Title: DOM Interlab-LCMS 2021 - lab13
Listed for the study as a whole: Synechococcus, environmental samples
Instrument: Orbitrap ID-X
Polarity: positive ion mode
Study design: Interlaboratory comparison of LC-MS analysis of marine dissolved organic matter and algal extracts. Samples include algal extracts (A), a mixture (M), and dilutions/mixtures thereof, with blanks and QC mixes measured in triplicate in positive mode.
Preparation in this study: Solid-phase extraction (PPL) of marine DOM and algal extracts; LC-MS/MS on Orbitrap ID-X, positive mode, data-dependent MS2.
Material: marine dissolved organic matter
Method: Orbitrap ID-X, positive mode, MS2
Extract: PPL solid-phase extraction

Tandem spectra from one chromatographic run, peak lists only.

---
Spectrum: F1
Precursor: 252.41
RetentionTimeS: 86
mz: [61.93,99.08,124.20,126.14,132.10,150.13,162.27,168.18,173.54,178.26,185.11,189.11,192.29,194.12,206.13,206.32,207.22,212.15,220.31,229.17,230.16,230.18,234.33,234.34,234.38,235.34,252.34,252.36,252.37,252.41,252.45]
intensity: [108,134,267,178,308,151,468,134,391,244,130,302,361,252,431,390,124,727,306,122,254,702,385,2537,487,279,323,1532,2781,10000,1646]

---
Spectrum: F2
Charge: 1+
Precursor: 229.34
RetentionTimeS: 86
mz: [69.10,81.15,82.15,95.18,109.18,109.21,110.17,127.21,128.20,133.23,151.24,151.26,152.22,169.26,194.12,211.32,215.34,229.35]
intensity: [368,1666,4692,1809,3057,1027,10000,5840,2891,1837,4268,953,2852,8184,400,3943,858,1818]

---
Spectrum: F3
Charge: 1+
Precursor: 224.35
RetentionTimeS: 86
mz: [57.00,58.12,73.01,79.13,91.04,91.14,93.16,98.07,114.08,121.18,132.11,138.10,142.10,156.13,157.14,160.13,165.22,178.13,206.29,206.32,224.29,224.31,224.35,224.39]
intensity: [985,309,602,422,453,266,1234,1033,10000,597,1807,242,5542,306,217,2380,811,204,201,258,416,200,3101,1816]

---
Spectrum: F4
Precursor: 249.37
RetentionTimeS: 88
mz: [59.11,69.10,85.04,85.11,87.13,105.14,124.10,144.22,158.25,172.27,173.54,186.16,187.31,202.29,203.32,213.31,225.15,227.18,231.34,232.31,249.33,249.37,249.41,249.44]
intensity: [397,227,385,231,528,305,225,1079,1708,2212,624,149,5059,1520,726,952,198,161,3274,542,1086,10000,1771,580]

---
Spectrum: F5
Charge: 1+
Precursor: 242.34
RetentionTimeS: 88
mz: [57.00,82.15,105.17,108.19,114.08,116.09,132.11,134.12,141.21,147.23,150.13,150.24,160.13,178.16,178.30,182.30,194.31,201.19,206.32,224.35,224.39,242.34,242.38,242.39,242.42]
intensity: [220,292,385,332,333,6196,10000,594,327,377,1794,424,9570,2932,353,546,811,273,544,542,292,6011,2126,472,1957]

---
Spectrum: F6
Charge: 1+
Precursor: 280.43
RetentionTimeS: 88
mz: [58.12,85.04,120.20,122.19,123.20,146.86,150.18,172.09,182.30,189.11,194.12,202.25,216.12,216.15,219.27,220.28,234.15,234.38,245.37,262.37,262.40,262.44,263.36,263.40,280.37,280.39,280.43,280.47]
intensity: [202,140,203,164,559,142,122,111,403,99,324,126,333,119,218,447,97,252,814,260,390,177,179,728,1669,1073,10000,4678]

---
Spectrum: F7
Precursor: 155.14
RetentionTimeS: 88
mz: [67.12,73.01,73.15,79.13,81.15,91.04,95.11,95.14,95.18,109.07,109.17,109.21,114.08,114.20,127.20,132.10,150.13,155.14,155.19,155.22,155.24,155.31]
intensity: [565,9111,401,306,468,8140,341,707,240,1819,266,353,10000,1514,441,5938,211,681,293,447,255,542]

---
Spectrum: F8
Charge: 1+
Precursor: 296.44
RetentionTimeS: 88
mz: [69.10,88.11,88.13,107.19,127.16,148.19,159.09,173.54,178.26,194.31,195.14,215.13,233.16,236.36,238.34,254.39,278.38,278.41,278.45,279.41,296.40,296.44,296.48,296.52]
intensity: [188,174,820,325,278,474,165,552,450,367,182,296,696,1174,482,370,306,300,518,361,515,8584,10000,434]

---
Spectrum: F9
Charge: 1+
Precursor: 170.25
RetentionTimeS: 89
mz: [55.11,55.99,56.11,60.10,69.10,82.15,83.13,84.13,86.15,93.13,98.16,100.17,110.17,111.15,115.09,128.20,129.08,147.11,152.22,170.25,170.29,170.32]
intensity: [1620,241,440,507,335,2233,5737,1700,1213,213,782,419,2053,7129,747,10000,314,223,628,980,656,1118]

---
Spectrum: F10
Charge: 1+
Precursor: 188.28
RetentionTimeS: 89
mz: [55.11,56.11,60.10,69.10,82.15,83.13,84.13,86.15,98.16,110.17,111.15,114.17,126.18,128.20,152.22,170.25,188.28]
intensity: [555,306,869,488,1470,3701,2834,831,621,1473,5869,448,1680,10000,607,4062,496]

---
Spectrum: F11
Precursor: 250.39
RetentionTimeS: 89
mz: [84.13,99.08,105.14,126.18,146.84,146.84,146.85,161.27,188.31,189.29,204.28,218.32,232.31,232.33,232.35,232.36,233.32,250.33,250.35,250.39,250.43]
intensity: [881,179,566,1660,152,220,202,765,620,683,755,674,1571,601,622,699,703,622,4001,10000,4360]

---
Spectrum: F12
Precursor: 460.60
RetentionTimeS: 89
mz: [68.07,72.15,85.11,120.20,124.58,127.16,155.72,165.95,166.25,173.54,173.55,234.83,242.34,249.96,361.45,389.47,397.50,407.50,425.53,442.60,443.55,443.59,460.59,460.63,460.70]
intensity: [332,589,459,1058,449,705,463,439,1387,2167,1047,421,10000,395,601,464,474,1181,1503,488,632,556,913,609,409]

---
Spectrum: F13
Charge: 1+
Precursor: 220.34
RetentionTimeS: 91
mz: [69.10,80.11,82.15,83.13,84.13,85.11,86.15,110.17,110.98,111.15,115.09,120.18,126.18,128.20,158.13,170.25,188.28,220.32,220.33,220.35,220.36,220.39]
intensity: [86,461,476,724,1177,115,720,637,87,2030,271,1244,1008,3711,87,3691,778,949,461,10000,1495,1155]

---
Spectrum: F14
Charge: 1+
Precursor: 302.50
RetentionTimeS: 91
mz: [58.12,69.10,70.13,81.15,84.16,85.15,145.19,146.84,146.85,146.86,160.27,162.24,173.54,201.32,202.31,203.28,238.14,270.73,302.42,302.44,302.46,302.48,302.50]
intensity: [411,306,796,357,329,464,1542,216,308,200,427,1852,450,669,8335,559,463,179,350,3323,759,2041,10000]

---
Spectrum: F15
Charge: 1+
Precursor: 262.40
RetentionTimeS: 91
mz: [60.05,64.02,69.10,111.15,153.24,164.31,173.55,188.28,192.29,198.20,202.29,202.32,204.12,216.32,216.35,238.21,244.36,244.38,245.33,262.37,262.40,262.44]
intensity: [92,82,92,183,205,303,326,209,181,182,217,169,170,227,180,87,187,524,192,1774,10000,6392]

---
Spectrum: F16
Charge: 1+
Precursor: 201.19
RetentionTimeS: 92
mz: [55.11,57.00,57.09,67.12,70.13,73.01,79.13,81.15,91.04,93.16,95.18,105.17,114.08,115.06,115.09,116.09,119.20,123.20,132.11,133.09,134.12,137.23,141.19,142.10,150.13,151.23,155.14,156.13,160.13,173.17,178.13,178.16,183.24,201.17,201.27,201.35]
intensity: [419,304,548,399,455,731,385,1564,304,737,1705,792,1694,300,326,1693,573,2118,10000,575,736,487,424,420,5464,1501,368,795,2542,803,592,2197,573,380,371,886]

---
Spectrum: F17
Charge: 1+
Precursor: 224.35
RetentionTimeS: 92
mz: [57.00,58.12,73.01,79.13,91.04,91.14,93.16,98.07,114.08,121.18,132.11,138.10,142.10,150.20,156.13,160.13,165.22,173.54,178.13,192.22,201.17,206.32,224.31,224.35,224.39]
intensity: [922,356,561,367,406,249,1289,901,10000,738,1676,241,5493,286,407,2128,968,232,235,238,235,269,250,3521,2314]

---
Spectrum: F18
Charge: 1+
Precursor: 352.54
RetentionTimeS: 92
mz: [69.10,70.13,74.13,85.11,88.16,98.16,102.16,118.20,142.23,146.85,146.86,160.26,174.29,320.49,335.46,352.49,352.50,352.53,352.54,352.56]
intensity: [368,747,2032,325,1509,1615,737,1404,1422,447,347,3848,10000,1166,1530,1415,897,6035,2544,3196]

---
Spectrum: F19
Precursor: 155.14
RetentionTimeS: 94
mz: [55.11,67.12,71.12,73.01,81.15,91.04,95.14,109.07,114.08,123.13,127.20,132.10,150.13,155.14,155.22,155.31]
intensity: [268,591,331,8843,565,7261,939,1595,10000,223,378,5850,249,590,524,544]

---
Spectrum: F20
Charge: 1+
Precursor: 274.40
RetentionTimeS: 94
mz: [85.04,146.85,146.87,152.22,154.24,164.23,182.26,194.24,200.29,228.31,228.35,232.37,238.34,256.37,259.36,274.38,274.40,274.42,274.44,274.45]
intensity: [245,224,212,1051,537,565,991,249,1417,613,2036,784,1024,536,485,618,10000,6226,1494,1390]

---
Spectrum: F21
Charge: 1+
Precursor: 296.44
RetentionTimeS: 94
mz: [70.02,81.11,85.04,88.13,97.12,127.16,149.24,160.23,173.54,178.26,194.31,195.14,218.33,233.16,236.36,238.34,251.18,278.45,279.37,279.41,296.40,296.44,296.48,296.52]
intensity: [127,175,164,1587,162,334,309,455,412,558,471,160,333,325,1175,995,485,451,345,317,733,10000,8672,832]

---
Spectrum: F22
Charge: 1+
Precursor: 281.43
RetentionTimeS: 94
mz: [69.10,81.11,98.94,111.15,119.20,123.20,127.16,139.18,141.19,169.22,173.55,189.11,194.12,197.24,215.27,217.16,219.33,221.35,229.30,245.37,249.39,263.36,263.40,264.38,281.34,281.39,281.43,281.46]
intensity: [159,165,137,375,244,1260,152,139,280,694,409,163,431,909,999,193,258,273,374,3462,323,446,3220,272,295,1599,10000,1017]

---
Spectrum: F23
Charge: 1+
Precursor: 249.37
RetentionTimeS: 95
mz: [69.10,81.11,85.04,111.15,139.18,158.25,163.25,172.27,187.31,189.29,202.29,203.18,203.32,204.30,213.31,217.29,227.18,231.34,232.30,249.30,249.33,249.37,249.41]
intensity: [115,109,253,480,408,496,266,615,1487,286,475,125,324,255,442,244,140,1220,260,482,495,10000,909]

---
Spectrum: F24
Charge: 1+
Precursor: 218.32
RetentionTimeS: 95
mz: [55.99,56.11,69.10,81.11,84.13,97.06,97.12,98.16,100.14,105.09,108.15,109.14,111.15,112.19,115.09,126.18,133.11,136.08,138.19,140.21,141.19,149.12,158.24,173.54,177.15,182.26,195.18,200.29,218.26,218.33,218.37]
intensity: [806,1036,889,1062,4644,968,363,3450,525,347,2223,1216,1024,1017,4272,6558,590,732,2162,3865,1466,291,4575,1124,6182,4526,749,2529,369,10000,4299]

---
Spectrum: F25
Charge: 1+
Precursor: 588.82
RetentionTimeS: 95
mz: [99.01,104.99,106.05,146.84,146.85,146.85,146.86,150.89,182.26,186.26,204.29,222.30,223.30,224.31,225.32,235.34,238.34,240.94,279.37,347.49,348.49,429.57,444.58,460.63,488.65,488.69,489.65,520.71,521.71,552.77,553.77,570.79,588.82]
intensity: [479,434,625,824,603,945,559,519,740,648,771,5869,1057,5820,1227,1093,2471,509,550,2404,806,859,780,843,2009,607,1171,6699,1968,3701,1625,615,10000]

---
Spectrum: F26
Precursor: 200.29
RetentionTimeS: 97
mz: [55.99,56.11,73.01,80.13,81.11,84.13,91.04,98.16,108.06,108.15,109.14,112.19,114.08,115.09,118.08,124.16,126.09,126.18,129.08,132.10,136.08,138.12,138.19,140.21,141.19,150.13,154.11,158.24,159.12,177.15,178.16,182.26,200.29,200.32,200.34,200.40]
intensity: [4783,1525,1437,1339,1116,2288,748,3574,701,2671,1843,1197,803,10000,634,752,613,3926,989,3274,2515,637,1489,4497,1365,1997,1781,6880,2230,1073,663,4541,2153,4263,5024,1100]

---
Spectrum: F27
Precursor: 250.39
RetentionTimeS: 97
mz: [81.11,84.13,98.16,105.14,109.14,126.18,140.21,141.19,158.24,168.13,182.26,200.29,204.28,218.32,232.31,232.36,250.35,250.37,250.39,250.43]
intensity: [164,1384,1123,523,462,2312,1466,736,1815,209,2418,2163,817,609,1501,741,2086,1329,10000,3647]

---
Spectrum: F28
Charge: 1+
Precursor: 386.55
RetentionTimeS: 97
mz: [75.12,83.13,85.11,87.13,99.14,111.15,113.14,117.17,123.13,127.16,129.18,131.16,141.16,143.21,145.19,155.19,156.19,159.19,161.24,173.22,173.54,174.22,177.23,187.25,191.24,287.38,301.39,351.42,351.46,369.48,386.55]
intensity: [350,731,1761,637,592,942,1138,394,301,587,456,987,450,335,398,10000,728,678,287,4185,297,233,225,263,1270,231,454,230,232,257,269]

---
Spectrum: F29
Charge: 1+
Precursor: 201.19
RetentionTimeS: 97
mz: [55.99,57.00,57.09,67.12,73.01,79.13,81.15,91.04,91.14,93.16,95.18,105.17,114.08,115.06,116.09,119.20,123.20,132.11,133.09,134.12,137.23,138.10,142.10,150.13,151.23,155.14,156.13,157.14,159.24,160.13,178.13,178.16,183.27,201.17,201.30,201.35]
intensity: [255,467,556,604,460,649,1637,246,362,733,2012,482,2089,417,4485,746,2181,10000,404,493,414,508,748,2008,1255,229,818,307,404,3069,563,778,396,274,920,681]

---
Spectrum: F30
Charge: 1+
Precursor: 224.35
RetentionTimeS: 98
mz: [57.00,58.12,60.14,73.01,79.13,91.04,91.14,93.16,110.21,114.08,119.06,121.18,132.11,133.09,142.10,155.14,156.13,160.13,165.22,173.54,178.13,183.17,201.17,206.36,224.31,224.35,224.39]
intensity: [593,419,288,878,559,729,410,2178,591,10000,243,814,5532,254,3401,737,739,5732,1498,222,427,687,364,286,335,4512,5396]
